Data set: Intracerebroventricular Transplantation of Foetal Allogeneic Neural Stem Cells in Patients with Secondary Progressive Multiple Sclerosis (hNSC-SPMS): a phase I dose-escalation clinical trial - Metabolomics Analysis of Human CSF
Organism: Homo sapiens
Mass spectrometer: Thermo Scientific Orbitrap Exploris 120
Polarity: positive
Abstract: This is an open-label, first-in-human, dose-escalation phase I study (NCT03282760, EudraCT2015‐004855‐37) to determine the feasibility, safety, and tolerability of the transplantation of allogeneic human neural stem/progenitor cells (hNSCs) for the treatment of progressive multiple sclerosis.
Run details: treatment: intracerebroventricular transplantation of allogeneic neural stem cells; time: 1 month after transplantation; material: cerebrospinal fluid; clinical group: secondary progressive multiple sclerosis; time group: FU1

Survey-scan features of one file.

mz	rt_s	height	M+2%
150.1278	109	1.6e5	-
744.7725	109	1.6e5	-
135.1017	109	1.5e5	-
209.1383	109	8.4e5	-
90.5070	109	4.3e5	-
225.1096	109	2.4e5	-
199.0941	109	2.0e5	-
215.0891	109	1.7e5	-
208.0944	109	1.1e5	-
185.0808	109	7.2e4	-
835.9189	109	7.6e5	-
245.0996	109	7.5e5	-
955.1199	109	6.7e5	-
955.1921	109	6.2e5	-
836.0449	109	5.9e5	-
955.0493	109	5.9e5	-
890.4469	109	5.6e5	-
955.2629	109	5.4e5	-
955.3348	109	5.0e5	-
954.1922	109	4.6e5	-
891.7801	109	4.5e5	-
891.3125	109	4.5e5	-
835.0460	109	3.2e5	-
955.4791	109	3.0e5	-
953.9066	109	2.8e5	-
275.1465	109	8.5e5	-
253.1646	109	6.0e5	-
835.8580	109	5.0e5	-
835.9809	109	4.6e5	-
836.1069	109	2.7e5	-
786.6296	109	2.5e5	-
835.7307	109	2.0e5	-
194.1176	110	2.1e5	-
112.5197	110	1.0e5	-
265.1183	110	4.4e5	-
829.8234	110	3.0e5	-
737.7319	110	2.8e5	-
737.5089	110	2.6e5	-
829.9483	110	2.4e5	-
201.1096	110	1.9e5	-
459.2567	110	1.8e5	-
721.1452	110	1.5e5	-
127.0755	110	1.4e5	-
882.4681	110	1.4e5	-
116.5243	110	1.1e5	-
721.1933	110	1.0e5	-
829.6969	110	2.6e5	-
303.1414	110	1.8e5	-
141.0911	110	1.7e5	-
189.1485	110	1.2e5	-
253.1409	110	1.0e5	-
757.3530	110	9.8e4	-
239.1754	110	9.7e4	-
211.1303	111	2.5e5	-
171.1380	111	2.5e5	-
107.0199	111	1.8e5	-
119.0295	111	1.4e5	-
688.4128	111	1.2e5	-
347.1677	111	8.5e4	-
188.1281	111	8.0e5	-
245.1359	111	7.4e5	-
223.1540	111	6.9e5	-
99.0125	111	5.9e5	-
213.1096	111	3.0e5	-
183.1015	111	1.8e5	-
115.0755	111	1.6e5	-
101.0600	111	1.6e5	-
223.0939	111	1.4e5	-
169.0855	111	1.2e5	-
187.0964	111	9.1e4	-
363.2378	111	4.1e5	-
259.1151	111	3.5e5	-
385.2198	111	2.8e5	-
252.1570	111	2.7e5	-
192.9762	111	2.1e5	-
257.0994	111	1.7e5	-
114.9672	111	1.5e5	-
255.1565	111	1.3e5	-
520.1391	111	1.2e5	-
152.0473	111	9.7e4	-
213.1418	111	6.3e5	-
259.1515	111	4.3e5	-
253.2162	111	2.0e5	-
405.2385	111	1.8e5	-
194.9750	111	1.5e5	-
102.0916	111	1.2e5	-
112.5194	111	1.2e5	-
84.0809	111	1.2e5	-
283.1880	111	9.9e4	-
111.9685	112	3.3e5	-
90.0071	112	3.0e5	-
757.3043	112	2.1e5	-
157.0859	112	1.2e5	-
104.5072	112	9.7e4	-
185.0801	112	9.6e4	-
126.0551	112	8.5e4	-
295.1152	112	7.9e4	-
88.5092	112	8.6e5	-
485.1128	112	1.7e5	-
117.9597	112	1.3e5	-
102.5094	112	2.5e5	-
287.8889	112	2.3e5	-
863.1037	112	1.5e5	-
167.9985	112	1.3e5	-
94.5024	112	1.2e5	-
234.1319	112	1.1e5	-
229.1911	113	4.5e5	-
156.9906	113	2.9e5	-
195.9934	113	2.5e5	-
123.0805	113	2.1e5	-
764.2022	113	2.0e5	-
257.1680	113	1.9e5	-
255.1199	113	1.3e5	-
267.1955	113	1.1e5	-
188.0005	113	9.6e4	-
178.9907	113	9.3e4	-
966.4424	113	2.0e5	-
859.6008	113	1.8e5	-
766.7577	113	1.3e5	-
169.0859	113	1.3e5	-
561.1286	113	1.1e5	-
287.9802	113	9.1e4	-
200.9957	113	8.1e4	-
764.4246	113	6.1e4	-
149.1173	113	6.1e5	-
211.1441	113	3.9e5	-
862.9783	113	2.1e5	-
236.1257	113	1.7e5	-
90.0054	113	1.3e5	-
859.8518	113	1.2e5	-
117.5301	113	9.3e4	-
201.1122	113	7.8e4	-
98.0138	113	5.1e5	-
110.5188	113	5.0e5	-
170.0964	113	1.9e5	-
93.5040	113	1.7e5	-
862.7269	113	1.4e5	-
764.3128	113	1.3e5	-
767.2032	113	1.2e5	-
183.0215	113	8.6e4	-
137.9875	113	8.5e4	-
769.5347	113	7.3e4	-
195.0875	113	6.8e4	-
272.0580	114	7.5e5	-
154.5564	114	7.4e5	-
239.0890	114	6.5e5	-
217.1911	114	5.6e5	-
68.9935	114	5.2e5	-
212.1257	114	5.0e5	-
143.0485	114	4.9e5	-
210.0891	114	3.6e5	-
102.0341	114	3.3e5	-
89.0084	114	3.3e5	-
287.1464	114	2.8e5	-
94.0452	114	2.6e5	-
766.8688	114	2.5e5	-
99.0108	114	2.2e5	-
859.7259	114	1.9e5	-
862.8521	114	1.6e5	-
328.9155	114	1.2e5	-
267.0427	114	1.1e5	-
834.8392	114	1.0e5	-
76.0393	114	9.2e4	-
241.1798	114	7.5e4	-
595.1559	114	7.4e4	-
139.0754	114	6.3e4	-
285.2425	114	6.1e4	-
110.5205	114	7.5e5	-
276.1958	114	5.2e5	-
103.5078	114	1.7e5	-
966.6647	114	1.6e5	-
158.9861	114	1.3e5	-
766.6454	114	1.1e5	-
95.5019	114	7.3e4	-
130.5334	114	5.9e5	-
113.0169	114	2.6e5	-
317.1935	114	2.3e5	-
764.0900	114	1.6e5	-
265.1046	114	1.1e5	-
318.8867	114	1.0e5	-
153.9933	114	9.1e4	-
184.4854	114	8.6e4	-
427.2206	114	7.5e4	-
669.1754	114	5.8e4	-
109.5243	114	1.7e5	-
330.1629	114	1.5e5	-
112.9670	114	1.3e5	-
966.5538	114	1.3e5	-
115.0157	114	1.2e5	-
116.0151	114	9.3e4	-
277.1046	114	7.9e4	-
279.2319	114	7.1e4	-
187.0964	114	6.9e4	-
208.1308	115	8.0e5	-
271.1515	115	6.3e5	-
206.1151	115	6.2e5	-
90.5070	115	4.6e5	-
186.1488	115	4.0e5	-
554.1762	115	3.3e5	30
184.1332	115	2.7e5	-
